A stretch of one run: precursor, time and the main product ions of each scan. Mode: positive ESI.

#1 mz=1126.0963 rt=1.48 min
strong (>30%): 188.070 205.095
medium (5-30%): 189.068 206.100 213.043 383.142 739.575 852.960 921.990 932.877

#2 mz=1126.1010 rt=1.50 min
strong (>30%): 188.069 205.096
medium (5-30%): 118.069 144.084 146.064 189.074 206.098 228.083 622.026 922.010

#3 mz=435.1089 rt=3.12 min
strong (>30%): 126.063 136.061 216.089
medium (5-30%): 127.050 129.106 152.056 161.058 187.103 195.113 235.119

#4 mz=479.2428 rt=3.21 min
strong (>30%): 116.070 171.074 173.091 251.111 286.139 383.190
medium (5-30%): 230.120 287.138 336.672 384.188

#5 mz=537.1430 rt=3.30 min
strong (>30%): 205.016 223.027 241.037 371.081
medium (5-30%): 224.028 242.037 259.047 372.085 389.090 390.095

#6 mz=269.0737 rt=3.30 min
strong (>30%): 107.050 121.063 186.044 205.015 223.027 224.031 241.037
medium (5-30%): 103.013 149.058 206.017

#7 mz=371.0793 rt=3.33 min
strong (>30%): 205.016 223.026 241.037
medium (5-30%): 110.072 120.078 132.997 161.026 196.095 224.032 309.138

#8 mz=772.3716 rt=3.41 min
strong (>30%): 358.195 772.369
medium (5-30%): 116.072 156.016 214.124 286.132 302.094 359.197 512.236 561.130

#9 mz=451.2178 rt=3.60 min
strong (>30%): 120.081
medium (5-30%): 121.082 129.104 132.102 143.120 172.071 173.053 189.120 240.131 263.100

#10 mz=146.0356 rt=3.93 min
strong (>30%): 117.056 130.064
medium (5-30%): 91.055 97.966 100.029 104.009 105.071 112.115 121.970 131.069

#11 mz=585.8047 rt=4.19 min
strong (>30%): 203.104 300.153
medium (5-30%): 133.088 146.088 219.133 235.077 270.103 301.156 526.295 529.753

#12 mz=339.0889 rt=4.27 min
strong (>30%): 189.019 207.031 225.042
medium (5-30%): 117.008 124.024 140.989 145.031 159.112 208.033 255.124

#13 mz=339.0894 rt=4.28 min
strong (>30%): 145.033 189.021 207.032 225.040
medium (5-30%): 116.999 190.021 208.038 208.116 236.967 245.115

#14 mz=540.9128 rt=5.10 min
strong (>30%): 352.948 354.943 379.033 381.029 382.035 540.917
medium (5-30%): 152.998 200.954 353.948 538.916

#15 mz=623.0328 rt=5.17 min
strong (>30%): 331.011 477.986 540.005 541.012 623.029
medium (5-30%): 276.157 290.948 303.136 431.183 433.916

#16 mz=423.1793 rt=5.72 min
strong (>30%): 142.937
medium (5-30%): 142.957 144.936 160.949 184.073 303.188 313.197 325.217 336.352 357.105

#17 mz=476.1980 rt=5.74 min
strong (>30%): 319.195 337.203
medium (5-30%): 159.047 194.088 195.951 235.101 320.194 333.143 335.159 353.178

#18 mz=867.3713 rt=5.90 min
strong (>30%): 453.167 454.170
medium (5-30%): 217.069 226.868 421.305 437.195 439.199 453.254 455.163 581.086

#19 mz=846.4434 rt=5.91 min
strong (>30%): 119.086 415.210 437.193
medium (5-30%): 120.090 135.079 218.078 281.134 416.209 432.235 807.989

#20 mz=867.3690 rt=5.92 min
strong (>30%): 453.166 454.170
medium (5-30%): 437.191 455.169
weak (<5%): 138.054 229.123 245.090 438.206 453.469 456.174

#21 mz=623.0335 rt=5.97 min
strong (>30%): 137.133 437.194 623.035
medium (5-30%): 208.125 273.186 289.313 337.217 421.076 470.216 565.914

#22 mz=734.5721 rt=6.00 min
strong (>30%): 184.072 318.301 437.190
medium (5-30%): 221.230 248.807 282.272 300.288 319.304 438.202 734.563

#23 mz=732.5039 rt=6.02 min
strong (>30%): 184.071 318.300 319.297
medium (5-30%): 125.002 355.937 464.813 467.139 484.947 503.075 655.204

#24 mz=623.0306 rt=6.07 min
strong (>30%): 307.264 337.107 415.986 421.297 425.043 477.984 540.007 623.034
medium (5-30%): 309.099 351.090

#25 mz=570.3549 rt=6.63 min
strong (>30%): 184.071
medium (5-30%): 98.988 155.099 186.077 188.100 291.094 291.193 314.103 339.286 426.318

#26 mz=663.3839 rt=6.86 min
strong (>30%): 365.134
medium (5-30%): 319.225 365.203 366.139 367.141 368.144
weak (<5%): 204.092 321.237 360.909 381.172

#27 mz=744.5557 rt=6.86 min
strong (>30%): 184.073 603.531 604.540 605.549 606.555
medium (5-30%): 168.061 174.130 342.303 365.137 435.093

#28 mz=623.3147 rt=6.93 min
strong (>30%): 137.045 295.110 317.211 345.248 365.129 413.977 443.247 461.264 540.013 623.324

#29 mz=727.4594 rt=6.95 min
strong (>30%): 727.461
medium (5-30%): 133.055 176.066 309.124 309.190 339.285 341.277 369.177 413.361 443.082

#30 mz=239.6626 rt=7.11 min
strong (>30%): 204.116 218.133
medium (5-30%): 150.079 154.078 157.103 165.103 182.080 196.102 211.124 214.092

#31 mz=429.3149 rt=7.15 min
strong (>30%): 325.327 429.316
medium (5-30%): 151.148 156.135 174.148 213.011 253.147 297.277 324.324 324.356

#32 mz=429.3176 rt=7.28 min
strong (>30%): 429.318
medium (5-30%): 97.992 173.134 258.278 282.279 324.322 337.180 339.220 340.229 354.311

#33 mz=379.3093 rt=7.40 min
strong (>30%): 379.310
medium (5-30%): 184.072 264.266 268.123 306.675 333.228 355.215 356.220 373.229 374.225

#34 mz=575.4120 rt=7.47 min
strong (>30%): 575.415
medium (5-30%): 137.138 163.152 277.183 339.220 341.241 343.175 391.097 536.251 554.299

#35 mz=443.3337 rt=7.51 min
strong (>30%): 443.332
medium (5-30%): 142.939 153.129 180.960 184.075 240.035 252.142 264.269 337.203 407.759

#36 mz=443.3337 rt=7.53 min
strong (>30%): 443.334
medium (5-30%): 159.075 163.013 184.077 237.086 244.887 245.230 339.232 355.218 359.245

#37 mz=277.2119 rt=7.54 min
strong (>30%): 149.021
medium (5-30%): 121.029 123.080 127.046 137.010 163.145 169.963 174.125 206.099 212.016

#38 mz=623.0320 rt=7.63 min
strong (>30%): 240.151 271.123 349.189 377.323 411.367 420.269 488.965 562.076 620.426 623.035

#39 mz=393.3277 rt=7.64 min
strong (>30%): 184.071 393.326
medium (5-30%): 196.873 264.264 273.958 277.189 277.214 323.180 357.233 372.270

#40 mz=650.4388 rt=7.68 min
strong (>30%): 184.072
medium (5-30%): 133.083 177.096 331.206 350.248 382.764 511.399 514.125 647.441 648.453

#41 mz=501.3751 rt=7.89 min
strong (>30%): 501.378
medium (5-30%): 129.091 152.056 165.111 184.068 217.022 304.295 317.208 413.139 483.447

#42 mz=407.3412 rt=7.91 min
strong (>30%): 407.341
medium (5-30%): 184.073
weak (<5%): 124.999 158.031 182.083 195.091 195.128 264.263 296.255 331.213

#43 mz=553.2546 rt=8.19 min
strong (>30%): 553.254
medium (5-30%): 108.090 120.086 258.276 301.130 322.209 337.197 404.309 419.182 478.329

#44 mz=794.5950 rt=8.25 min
strong (>30%): 184.071
medium (5-30%): 146.110 185.072 186.078 204.093 341.302 605.551 606.554 734.564 735.546

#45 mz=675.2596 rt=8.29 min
strong (>30%): 581.241 637.303
medium (5-30%): 184.069 393.091 525.176 526.171 581.315 582.249 638.308 659.281

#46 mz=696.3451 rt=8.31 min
strong (>30%): 581.245 637.304 659.285
medium (5-30%): 399.229 525.184 527.106 582.250 638.309 639.307 660.291

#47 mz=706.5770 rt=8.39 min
strong (>30%): 184.073
medium (5-30%): 141.166 163.147 231.134 265.250 314.283 327.328 397.147 565.563 606.549

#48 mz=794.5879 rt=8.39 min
strong (>30%): 184.072
medium (5-30%): 146.979 185.076 267.287 342.303 605.545 606.551 783.567
weak (<5%): 597.454 607.558

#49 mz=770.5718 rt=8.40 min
strong (>30%): 184.072 204.085
medium (5-30%): 366.129 520.506 758.569 759.569 760.581 761.586 768.557 768.588

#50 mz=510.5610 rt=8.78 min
strong (>30%): 510.559
medium (5-30%): 123.114 155.012 184.073 205.082 248.996 266.171 286.315 369.327 409.157

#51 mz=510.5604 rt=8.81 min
strong (>30%): 510.557
medium (5-30%): 126.100 176.121 184.075 194.154 270.237 282.310 304.219 321.225 492.542

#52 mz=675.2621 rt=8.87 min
strong (>30%): 407.145 675.263
medium (5-30%): 113.060 167.037 244.079 281.145 408.149 410.137 617.433 655.274

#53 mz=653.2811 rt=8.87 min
strong (>30%): 409.062 541.154 597.219 598.222 653.282
medium (5-30%): 99.028 329.092 465.118 542.166 599.221

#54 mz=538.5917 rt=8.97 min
strong (>30%): 397.364 538.593
medium (5-30%): 177.123 177.162 271.280 282.310 286.310 287.314 398.363 520.580

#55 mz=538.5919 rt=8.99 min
strong (>30%): 538.590
medium (5-30%): 101.106 139.070 282.312 286.309 287.312 289.161 366.364 397.367 520.581

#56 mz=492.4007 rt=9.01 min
strong (>30%): 492.401
medium (5-30%): 96.924 109.101 127.152 136.120 139.082 165.116 177.012 431.302 433.333

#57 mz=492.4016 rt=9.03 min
strong (>30%): 492.402
medium (5-30%): 95.089 184.065 220.111 254.246 255.250 489.401
weak (<5%): 153.051 433.356 490.367

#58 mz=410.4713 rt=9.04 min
strong (>30%): 410.471
medium (5-30%): 130.159 133.106 151.112 158.184 184.070 275.161 310.198 319.189 323.238

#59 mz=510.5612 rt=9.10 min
strong (>30%): 510.562
medium (5-30%): 144.075 183.077 254.287 255.286 258.272 411.375 492.544 507.387 508.547

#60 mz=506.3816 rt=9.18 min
strong (>30%): 254.245 506.382
medium (5-30%): 251.127 255.249 303.235 363.213 445.327 447.377 463.280 503.364

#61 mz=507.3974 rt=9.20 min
strong (>30%): 254.246 255.252 447.380 463.348 505.404 507.393
medium (5-30%): 133.088 387.357 445.375 505.350

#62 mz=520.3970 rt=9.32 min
strong (>30%): 254.246 520.397
medium (5-30%): 114.064 139.117 255.249 459.344 460.351 461.354 473.342 477.357

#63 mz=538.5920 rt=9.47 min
strong (>30%): 538.592
medium (5-30%): 282.313 283.264 287.316 520.588
weak (<5%): 124.086 149.025 286.344 325.156 361.249

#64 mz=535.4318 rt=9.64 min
strong (>30%): 107.053 254.245 282.274 282.315 286.311 475.416 520.585 533.378 533.422 535.429

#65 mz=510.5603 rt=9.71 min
strong (>30%): 510.559
medium (5-30%): 254.281 258.279 282.319 286.309 381.216 393.152 448.389 508.408 508.543

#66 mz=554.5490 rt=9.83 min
strong (>30%): 270.278 311.293 551.619 554.551
medium (5-30%): 124.088 283.261 283.286 284.258 286.311 300.327

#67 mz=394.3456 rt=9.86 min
strong (>30%): 394.347
medium (5-30%): 91.057 98.071 119.063 133.085 184.074 191.177 212.165 245.242 264.269

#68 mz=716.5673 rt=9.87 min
strong (>30%): 184.072 264.268 518.495
medium (5-30%): 265.271 282.275 506.494 519.497 536.501 575.502 577.533

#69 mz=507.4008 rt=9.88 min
strong (>30%): 117.065 136.116 254.283 282.312 286.304 446.368 447.377 492.545 505.375 507.396

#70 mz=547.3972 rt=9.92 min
strong (>30%): 282.278 363.166 419.235
medium (5-30%): 283.280 307.107 429.369 487.373 489.392 545.405 547.400

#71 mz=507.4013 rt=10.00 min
strong (>30%): 121.097 254.282 335.220 395.370 447.382 464.522 493.574 504.514 505.378 505.437

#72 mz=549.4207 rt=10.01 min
strong (>30%): 282.278 283.280 549.419
medium (5-30%): 284.255 322.196 487.379 489.390 489.458 547.400 547.527

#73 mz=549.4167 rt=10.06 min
strong (>30%): 282.279 487.378 488.382 489.397 508.546 546.444 547.395 547.445 549.415
medium (5-30%): 534.563

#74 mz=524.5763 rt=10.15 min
strong (>30%): 524.577
medium (5-30%): 267.250 272.290 282.313 286.305 291.196 504.508 506.570 522.239 522.554

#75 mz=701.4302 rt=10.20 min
strong (>30%): 264.266 265.272 521.515 701.430
medium (5-30%): 184.071 248.243 339.282 520.508 605.559 683.560

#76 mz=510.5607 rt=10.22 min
strong (>30%): 510.561
medium (5-30%): 186.908 254.281 255.290 258.279 259.281 283.317 450.330 492.554 508.538

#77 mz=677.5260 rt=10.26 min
strong (>30%): 675.481 677.529
medium (5-30%): 147.003 292.301 466.535 511.267 577.526 615.454 616.460 618.529

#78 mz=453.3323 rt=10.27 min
strong (>30%): 187.035
medium (5-30%): 97.104 172.152 188.039 255.115 266.277 413.273
weak (<5%): 130.161 179.070 228.188

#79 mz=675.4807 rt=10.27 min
strong (>30%): 675.486
medium (5-30%): 104.114 128.077 218.930 279.158 310.303 447.388 453.334 615.459 617.494

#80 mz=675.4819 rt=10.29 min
strong (>30%): 675.484
medium (5-30%): 107.060 117.095 138.108 179.184 291.267 387.207 615.459 617.509 673.502

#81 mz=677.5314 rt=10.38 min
strong (>30%): 675.484 677.530
medium (5-30%): 264.270 292.297 466.540 555.433 615.460 615.509 617.510 675.584

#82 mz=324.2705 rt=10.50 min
strong (>30%): 324.271
medium (5-30%): 242.108 282.136 292.301 322.263
weak (<5%): 99.015 200.065 243.084 249.184 252.169

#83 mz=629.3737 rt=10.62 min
strong (>30%): 629.374
medium (5-30%): 115.086 177.010 192.108 268.997 293.208 430.330 571.441 627.481 627.545

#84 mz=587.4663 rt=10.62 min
strong (>30%): 587.465
medium (5-30%): 197.133 303.118 529.429 530.428 530.460 531.438 584.500 585.495
weak (<5%): 470.441

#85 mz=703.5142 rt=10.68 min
strong (>30%): 703.511
medium (5-30%): 93.069 139.145 173.153 184.079 249.030 344.225 412.977 413.248 643.487

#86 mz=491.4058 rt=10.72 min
strong (>30%): 125.083 128.072 185.018 208.007 226.264 270.317 415.040 488.463 489.360 489.398

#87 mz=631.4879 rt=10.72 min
strong (>30%): 319.218 631.492
medium (5-30%): 109.099 207.992 225.221 249.186 265.250 479.433 629.479 629.534

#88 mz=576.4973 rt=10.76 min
strong (>30%): 576.500
medium (5-30%): 441.289 517.422 520.575
weak (<5%): 130.067 161.057 233.049 316.197 339.163 573.480

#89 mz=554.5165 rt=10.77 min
strong (>30%): 252.268 264.268 265.269
medium (5-30%): 253.270 270.281 282.278 282.313 311.291 551.635 552.613

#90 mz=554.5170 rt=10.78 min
strong (>30%): 252.268 264.268
medium (5-30%): 253.273 265.271 270.274 282.280 283.281 551.634 552.611
weak (<5%): 286.306

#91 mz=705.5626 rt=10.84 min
strong (>30%): 703.514 705.559
medium (5-30%): 197.077 357.083 643.496 643.550 644.495 646.372 702.620 703.627

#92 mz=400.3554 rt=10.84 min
strong (>30%): 400.357
medium (5-30%): 109.107 112.120 145.143 172.137 173.124 234.078 235.242 331.217 381.214

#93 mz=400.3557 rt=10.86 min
strong (>30%): 400.355
medium (5-30%): 144.060 167.137 233.224 243.068 258.169 298.270 303.127 385.332 398.379

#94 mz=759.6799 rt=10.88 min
strong (>30%): 184.071
medium (5-30%): 185.072 355.072 356.070 371.098 372.103 373.083 429.083 757.625 759.683

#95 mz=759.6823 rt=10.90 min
strong (>30%): 184.073 759.686
medium (5-30%): 149.025 224.069 299.058 327.224 355.071 356.067 371.099 757.660

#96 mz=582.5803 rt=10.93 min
strong (>30%): 298.312 299.318 311.295 582.581
medium (5-30%): 167.027 253.141 254.279 317.183 357.199 521.573

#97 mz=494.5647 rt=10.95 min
strong (>30%): 494.567
medium (5-30%): 95.051 196.982 226.183 226.250 244.258 254.285 422.398 450.497 492.310

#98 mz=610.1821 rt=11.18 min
strong (>30%): 221.080 239.093 281.051 355.066 356.072 357.067 415.034
medium (5-30%): 149.042 299.058 418.993

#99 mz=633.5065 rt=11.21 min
strong (>30%): 571.474 631.499 633.507
medium (5-30%): 254.287 256.233 264.901 561.508 571.532 573.484 574.489

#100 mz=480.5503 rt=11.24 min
strong (>30%): 480.551
medium (5-30%): 111.114 135.116 149.093 174.997 269.147 270.325 275.125 369.129 432.352

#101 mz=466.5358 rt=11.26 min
strong (>30%): 466.534
medium (5-30%): 114.099 226.253 255.290 272.293 309.166 313.101 358.188 363.156 405.234

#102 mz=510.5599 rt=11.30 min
strong (>30%): 510.559
medium (5-30%): 124.111 125.122 254.281 258.277 282.322 286.308 297.341 492.552 508.542

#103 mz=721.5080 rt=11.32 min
strong (>30%): 551.324 607.391 685.438
medium (5-30%): 124.090 184.073 495.267 552.336 605.555 663.459 664.460

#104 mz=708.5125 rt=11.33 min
strong (>30%): 551.326 607.392 608.395 663.453 664.456
medium (5-30%): 495.269 496.265 552.326 639.495 665.476

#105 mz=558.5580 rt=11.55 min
strong (>30%): 558.556
medium (5-30%): 216.923 252.970 259.179 268.315 282.263 305.288 332.303 555.552 556.562

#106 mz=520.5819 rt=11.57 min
strong (>30%): 256.262 520.581
medium (5-30%): 121.104 242.255 268.294 272.288 282.314 296.321 506.565 518.558

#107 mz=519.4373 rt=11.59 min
strong (>30%): 124.090 184.967 216.923 256.261 318.027 427.090 478.429 517.368 517.425 519.443

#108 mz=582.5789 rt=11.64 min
strong (>30%): 536.578 582.579
medium (5-30%): 254.281 283.316 297.333 298.310 299.313 303.232 311.289 537.577

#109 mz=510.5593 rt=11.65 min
strong (>30%): 464.523 508.580 510.560
medium (5-30%): 123.116 254.284 258.272 282.310 286.312 492.545 493.550

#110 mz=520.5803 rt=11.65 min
strong (>30%): 518.455 520.580
medium (5-30%): 238.146 254.249 268.300 270.313 282.276 282.313 506.563 518.375

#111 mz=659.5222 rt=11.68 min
strong (>30%): 124.087 659.520
medium (5-30%): 125.071 125.085 126.064 134.999 254.822 356.320 599.496 657.528

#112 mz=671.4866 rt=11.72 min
strong (>30%): 511.375 512.379 671.488
medium (5-30%): 206.897 537.576 568.435 569.445 585.444 605.545 627.457

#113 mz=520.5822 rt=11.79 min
strong (>30%): 121.106 255.074 268.297 389.307 472.413 503.512 506.572 518.395 518.488 520.580

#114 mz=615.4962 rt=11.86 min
strong (>30%): 615.492
medium (5-30%): 95.086 109.103 221.236 226.889 497.439 557.490 558.462 578.338 613.590

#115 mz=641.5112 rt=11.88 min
strong (>30%): 641.511
medium (5-30%): 109.099 133.080 138.047 233.923 574.547 585.472 595.497 638.577 639.405

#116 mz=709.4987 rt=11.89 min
strong (>30%): 641.510
medium (5-30%): 176.089 178.116 295.158 423.093 495.262 511.554 642.509 643.520 644.513

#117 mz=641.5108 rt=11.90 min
strong (>30%): 641.513
medium (5-30%): 166.093 221.005 264.266 282.322 286.304 584.607 585.481 622.099 623.498

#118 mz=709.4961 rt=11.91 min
strong (>30%): 641.510 642.516
medium (5-30%): 172.071 175.123 264.273 284.266 322.276 490.548 574.510 643.523

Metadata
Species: Homo sapiens
MS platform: maXis
Study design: Sputum from cystic fibrosis patients was cultured at different pH values (5 to 8.5) to see how pH changes the sputum metabolome. Each patient sample is compared across the pH series, with uncultured sputum and a control series (Con) also included.
Sample: clinical group: cystic fibrosis; dose: pH 6.5; treatment: culture in medium at set pH; material: cystic fibrosis sputum
Data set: WinCF pH Experiment Dec 2015
Tags: Cystic Fibrosis
